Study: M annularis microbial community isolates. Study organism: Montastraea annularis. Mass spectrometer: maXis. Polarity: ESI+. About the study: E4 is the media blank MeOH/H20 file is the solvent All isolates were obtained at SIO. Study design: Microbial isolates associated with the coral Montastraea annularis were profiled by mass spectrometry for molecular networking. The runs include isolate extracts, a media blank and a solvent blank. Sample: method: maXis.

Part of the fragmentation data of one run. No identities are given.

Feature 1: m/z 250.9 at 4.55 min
248.9 25
240.9 26
239.5 25
238.9 25
234.9 97
230.0 19
229.9 20
227.1 20
226.9 25
220.1 33
216.9 100
212.9 25
210.0 26
206.5 22
202.4 20
201.9 27
199.9 21
198.9 39
192.4 23
192.0 20
190.6 18
185.0 20
183.4 28
181.4 27
181.1 28
181.0 23
178.9 24
177.6 23
167.9 26
167.6 20
162.9 28
154.1 31
142.1 20
139.5 28
134.9 24
120.9 28

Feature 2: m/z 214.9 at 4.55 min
215.1 31
213.1 31
213.0 27
204.9 27
203.1 27
201.9 43
201.4 29
201.0 100
198.9 27
198.0 24
194.0 61
191.9 25
186.0 26
185.9 22
183.4 27
182.9 79
180.0 28
177.0 34
175.9 34
173.9 32
171.1 22
169.0 29
164.9 35
164.0 39
158.9 13
157.0 25
152.1 34
151.0 31
134.9 18
134.0 34
133.9 19
126.0 30
126.0 28
121.0 20
107.8 36
105.0 24

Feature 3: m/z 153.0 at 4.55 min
153.0 28
144.0 25
142.0 25
136.9 65
134.9 62
132.9 13
129.0 29
129.0 26
117.9 31
116.9 100
101.8 32

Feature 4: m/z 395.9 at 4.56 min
396.0 36
395.9 54
384.9 29
381.9 39
379.9 30
377.9 35
377.9 100
374.9 29
373.1 29
370.4 39
369.9 41
365.9 36
363.1 40
361.9 33
359.9 28
359.5 35
358.9 32
357.8 31
355.9 46
355.1 32
354.9 35
349.9 34
336.9 32
336.9 35
330.9 39
329.9 38
328.9 31
328.4 31
318.9 45
310.9 45
285.8 34
284.9 39
254.9 31
227.1 35
215.9 42
169.1 41

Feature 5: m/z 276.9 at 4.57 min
275.2 8
265.4 9
260.9 8
260.0 8
259.0 8
258.0 8
253.0 22
252.4 7
248.9 8
244.3 11
242.4 8
240.0 8
238.9 7
237.9 9
236.9 7
236.0 18
235.0 100
234.0 8
230.4 8
229.9 10
217.4 7
216.9 29
208.4 8
206.1 10
198.9 21
192.1 9
185.9 9
183.9 8
180.9 8
178.4 8
159.2 7
145.9 10
134.9 10
126.9 10
124.7 8
98.3 8

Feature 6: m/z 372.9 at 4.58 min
372.9 37
367.9 19
356.9 19
354.9 100
346.9 24
343.9 22
338.9 47
336.9 38
336.9 20
331.4 27
330.9 22
328.9 27
325.9 19
322.9 21
318.9 21
318.4 21
316.0 19
304.9 20
302.9 32
300.8 18
299.9 27
296.9 19
295.9 18
295.2 25
281.9 25
272.9 19
268.3 21
262.2 28
247.9 31
241.0 22
227.1 30
212.9 19
194.1 20
155.9 20
155.1 24
134.9 20

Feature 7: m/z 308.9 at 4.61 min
309.2 32
309.1 33
305.6 36
304.9 32
291.0 32
288.1 45
287.9 28
286.9 100
283.9 30
282.2 32
279.9 45
274.9 34
270.9 43
268.9 38
263.9 43
261.0 45
260.4 36
259.9 38
258.9 32
254.9 38
252.9 32
251.9 48
251.1 29
245.9 30
244.9 34
239.9 33
237.9 52
235.6 44
235.1 31
232.9 30
226.9 29
223.9 31
204.9 33
196.5 33
134.9 41
128.7 32

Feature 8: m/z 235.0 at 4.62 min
234.9 100
233.0 21
232.9 20
223.9 23
223.2 21
222.9 20
222.4 24
220.0 24
219.9 21
216.9 55
216.0 22
214.9 25
214.9 21
214.5 23
212.5 21
202.9 22
201.9 22
200.9 31
197.9 27
197.0 29
195.9 21
195.9 27
195.0 41
185.9 22
182.9 48
174.9 30
173.9 46
169.0 21
167.9 23
160.0 23
155.9 23
155.0 21
148.2 22
139.0 21
135.1 25
120.8 29

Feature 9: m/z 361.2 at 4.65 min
361.2 100
349.5 33
337.9 34
336.9 32
329.9 33
324.9 32
321.9 48
320.9 35
320.9 41
313.2 39
312.4 39
311.9 41
303.9 35
302.9 34
300.9 60
299.9 34
298.9 37
297.9 48
295.0 39
293.9 34
290.9 37
289.9 39
281.9 31
280.9 35
278.1 34
272.4 38
271.9 43
268.9 39
264.9 37
264.1 30
262.9 50
254.9 39
252.9 36
236.9 40
204.5 30
192.9 39

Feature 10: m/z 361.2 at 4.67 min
361.2 100
359.2 18
354.8 18
348.9 17
348.2 21
336.9 15
329.9 25
324.5 21
321.9 18
320.9 18
314.9 17
312.5 19
304.9 20
301.9 22
299.9 31
295.8 27
293.9 17
292.9 18
291.1 16
290.9 31
290.6 15
287.9 21
286.9 17
282.9 21
272.9 22
270.4 18
266.9 15
262.9 15
253.9 19
240.9 14
234.2 21
233.9 18
232.9 20
204.9 18
178.5 15
149.1 16

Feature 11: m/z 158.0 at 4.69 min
155.5 24
155.0 15
153.0 20
145.5 14
144.6 6
143.5 23
143.0 22
142.0 16
136.6 8
135.5 25
135.0 23
134.9 16
134.6 9
134.5 21
134.0 28
128.0 23
126.0 11
126.0 24
125.5 27
125.1 7
125.0 20
125.0 41
117.0 17
116.0 46
107.0 100
104.3 18
98.0 17

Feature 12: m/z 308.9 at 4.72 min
309.2 55
307.2 40
294.9 43
294.2 41
291.0 44
288.1 56
286.9 43
284.4 67
283.9 71
282.9 52
281.9 60
279.2 100
277.9 37
277.4 56
270.9 73
269.9 39
268.9 41
265.1 41
259.9 46
254.9 57
251.9 51
250.0 44
249.0 62
245.9 88
245.4 43
241.1 47
237.1 51
236.3 46
232.9 43
221.9 60
211.9 48
210.7 51
207.4 43
200.2 57
194.9 42
189.0 44

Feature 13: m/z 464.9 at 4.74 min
463.2 23
443.2 36
441.3 40
430.8 35
429.4 48
428.9 51
426.9 45
424.2 33
422.9 37
416.9 56
416.3 58
406.3 30
405.5 45
404.5 40
402.3 23
401.8 60
401.0 30
398.8 26
397.8 22
395.8 46
393.8 51
376.9 23
370.9 55
367.8 31
366.9 46
350.9 100
349.2 30
345.3 43
343.4 58
332.9 43
327.9 39
317.8 38
284.9 70
256.2 45
239.4 41
196.0 29

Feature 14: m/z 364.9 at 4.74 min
365.1 62
364.9 100
354.9 32
346.9 33
346.6 48
341.9 34
337.9 39
334.9 32
331.9 57
330.4 52
328.9 41
321.9 47
320.9 40
317.9 44
316.9 48
309.9 42
308.9 52
305.9 38
300.9 40
300.1 44
294.1 38
293.9 50
290.9 40
287.9 38
281.9 65
281.4 34
279.9 33
275.8 47
270.8 44
265.1 34
263.2 33
234.9 40
232.9 32
230.9 41
212.9 42
177.0 40

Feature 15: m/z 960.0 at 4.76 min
960.0 35
960.0 100
957.5 32
940.7 28
924.6 32
893.1 32
886.1 33
878.6 33
878.0 9
875.1 24
867.6 18
863.6 25
850.1 61
830.7 15
822.3 35
819.1 25
777.6 21
756.4 13
753.7 32
752.7 18
739.0 20
732.7 25
707.5 21
647.6 25
418.2 35
408.2 5
365.1 45
306.7 26

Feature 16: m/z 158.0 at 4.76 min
153.0 36
143.5 26
143.0 65
142.9 13
141.6 19
136.1 9
135.9 20
135.0 29
134.9 14
134.5 38
134.4 6
134.0 72
133.2 11
132.3 13
126.0 36
125.1 26
125.0 36
125.0 100
117.0 61
116.9 33
116.0 36
109.7 17
107.0 60
107.0 35
101.5 34
99.0 36
98.2 26
98.0 42

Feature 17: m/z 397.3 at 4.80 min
397.3 64
394.3 56
381.9 64
379.9 56
378.9 100
377.9 54
374.2 67
373.9 56
369.4 62
369.3 96
367.3 56
361.9 51
360.9 61
360.0 52
358.9 77
354.9 85
353.5 89
353.4 67
352.5 70
350.8 55
348.9 51
346.9 76
336.9 65
335.0 55
329.9 52
327.4 76
320.6 67
299.9 62
292.0 60
291.9 52
276.9 52
248.9 46
234.1 50
232.9 67
212.9 61
199.1 62

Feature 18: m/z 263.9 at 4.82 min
262.2 27
262.1 35
261.4 49
260.9 41
248.9 44
248.9 29
244.9 44
236.9 25
235.0 49
232.9 28
230.9 80
227.9 51
226.9 35
224.8 29
222.8 25
222.2 31
221.9 45
220.9 34
216.9 31
215.9 44
215.4 42
205.5 36
204.9 47
199.0 100
192.9 43
186.7 48
182.9 41
180.9 35
174.9 45
153.9 38
153.0 35
151.9 42
134.0 37
133.1 45
125.5 45
121.3 50

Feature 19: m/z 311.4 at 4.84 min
311.1 20
300.4 19
294.9 100
294.6 22
293.1 18
291.1 25
290.9 28
290.4 20
286.9 47
285.9 26
281.9 22
281.0 19
279.9 22
278.9 23
277.9 24
276.9 28
272.9 22
272.9 24
271.9 25
269.9 18
269.1 21
260.9 24
258.9 19
254.9 21
250.9 24
248.9 39
245.9 19
237.9 21
237.9 19
234.0 23
230.9 20
211.0 29
196.9 19
180.9 19
137.5 28
98.8 20

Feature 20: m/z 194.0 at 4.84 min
194.1 46
191.1 49
178.0 56
176.5 29
176.1 43
174.1 73
173.0 100
171.0 40
170.9 42
169.3 28
169.0 64
168.9 50
167.0 64
165.0 50
162.6 26
161.1 39
157.5 47
157.0 44
156.9 40
152.9 10
150.3 28
146.5 39
139.0 41
136.0 36
134.9 58
134.0 46
129.0 67
128.0 60
127.9 16
119.0 44
116.9 48
114.0 41

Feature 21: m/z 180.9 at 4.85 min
181.1 94
180.9 46
176.0 49
175.2 52
175.0 59
173.0 63
162.9 49
161.1 42
160.0 46
157.0 100
156.1 54
153.0 49
152.5 62
151.1 37
151.0 51
149.6 50
149.5 63
149.0 54
148.9 36
148.9 49
147.5 60
143.0 57
142.5 68
142.0 52
140.9 48
139.5 73
139.0 52
136.9 44
134.9 38
134.0 44
122.1 53
120.9 56
116.9 41
114.0 78
107.0 52
102.0 58

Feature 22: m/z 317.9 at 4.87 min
316.3 25
314.9 29
308.4 33
304.6 55
301.4 47
299.6 31
296.8 44
295.4 38
294.9 28
291.2 56
291.0 30
288.1 38
279.9 40
276.9 25
271.6 37
269.9 100
268.9 39
263.2 38
262.9 49
260.9 39
253.9 46
248.9 33
241.9 33
233.3 28
232.9 46
230.9 38
223.9 53
215.0 57
214.9 48
212.9 26
199.0 27
181.0 30
164.9 21
162.9 32
153.0 29
142.0 37

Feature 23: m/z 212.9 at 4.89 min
212.9 43
210.0 43
202.9 44
201.4 44
200.9 100
194.9 38
193.9 42
191.9 44
189.0 41
183.8 51
180.5 43
178.0 42
177.0 40
176.5 48
176.0 42
176.0 49
173.9 88
172.0 57
171.0 49
167.0 53
164.9 44
164.5 50
164.0 65
157.9 52
157.0 41
156.4 54
155.9 38
154.9 58
153.0 44
134.9 58
134.0 52
133.0 55
126.0 36
125.5 43
125.0 50
116.9 49

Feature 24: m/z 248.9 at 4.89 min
249.1 39
249.1 54
248.9 40
247.0 43
235.0 29
233.0 56
232.9 36
232.1 36
230.9 46
228.0 33
227.6 50
226.4 46
225.1 47
222.9 49
219.9 46
214.9 30
212.5 58
209.0 32
203.9 38
200.9 100
197.4 50
194.9 50
191.9 39
191.0 39
190.1 56
185.9 43
181.9 59
178.1 32
177.0 30
171.8 45
167.0 48
162.9 50
158.9 55
156.9 47
140.9 50
107.1 42

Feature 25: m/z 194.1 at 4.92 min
194.1 42
194.0 100
193.9 93
192.5 55
192.2 48
185.1 69
185.0 39
184.5 43
182.9 44
180.5 57
176.0 42
174.4 37
173.9 47
173.0 58
173.0 48
171.1 37
171.0 87
167.1 50
164.0 38
162.0 46
159.0 59
159.0 36
155.4 43
155.0 68
152.0 45
151.9 42
151.0 46
148.1 44
143.9 41
136.5 37
134.9 60
130.5 41
128.0 52
125.0 60
120.0 44
104.8 44

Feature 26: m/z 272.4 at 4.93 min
270.4 33
266.9 20
262.1 26
260.9 24
258.0 42
253.0 23
250.9 26
249.4 26
249.1 26
241.9 29
240.0 27
237.1 21
235.0 100
234.9 28
233.4 24
232.9 35
232.2 35
227.9 26
219.1 29
217.4 23
216.9 42
214.9 40
214.5 25
212.9 32
207.9 24
205.6 26
198.9 21
191.9 22
186.9 29
173.0 27
172.5 21
157.0 24
140.9 23
135.5 23
135.1 21
126.3 20

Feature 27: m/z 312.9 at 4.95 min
312.9 49
311.1 35
306.9 31
299.9 35
298.0 33
295.2 31
294.9 100
294.4 31
291.9 35
291.9 33
290.9 32
289.9 39
287.9 27
287.2 26
279.9 30
276.9 96
274.9 30
272.9 31
272.6 28
271.9 47
270.9 30
270.6 30
267.9 28
260.9 42
258.9 66
249.7 29
246.9 31
243.1 30
233.9 42
228.4 42
224.0 33
223.9 31
214.9 31
213.9 31
186.9 25
165.2 31

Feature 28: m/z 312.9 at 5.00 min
312.9 36
311.1 29
300.4 28
299.9 25
296.9 24
294.9 100
293.9 34
291.9 31
291.4 32
291.0 30
290.9 25
289.9 40
286.9 29
281.4 35
277.9 29
276.9 78
273.9 25
269.9 27
268.9 30
262.7 29
260.9 35
259.9 29
258.9 48
254.9 27
253.4 34
251.9 24
245.9 26
237.4 25
232.9 25
217.9 37
214.9 30
180.9 25
179.1 42
175.3 28
168.5 25
156.1 27

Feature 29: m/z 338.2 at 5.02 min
338.3 27
338.2 100
335.2 23
329.9 33
320.2 40
319.9 25
318.9 25
317.9 25
314.9 35
313.9 24
313.1 25
300.4 27
299.9 30
298.9 29
297.9 29
296.9 25
295.9 37
295.8 21
294.9 63
292.9 27
291.7 32
286.4 36
286.2 29
285.2 31
278.9 35
278.9 25
277.9 30
276.9 34
268.6 31
254.9 22
251.9 31
240.9 25
229.1 28
202.4 24
124.1 24
106.1 24

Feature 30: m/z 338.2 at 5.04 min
338.2 100
330.5 15
325.9 25
325.4 19
318.9 16
318.4 19
317.9 25
314.9 21
313.9 19
311.9 17
309.4 16
307.9 23
301.0 17
298.9 15
296.9 17
295.9 16
294.9 30
294.4 18
293.5 15
292.2 16
286.9 16
286.9 14
278.9 18
272.9 23
272.4 14
269.2 16
258.9 21
248.5 22
232.9 15
221.0 17
218.0 18
206.9 21
174.6 18
168.9 18
138.2 14
138.1 21
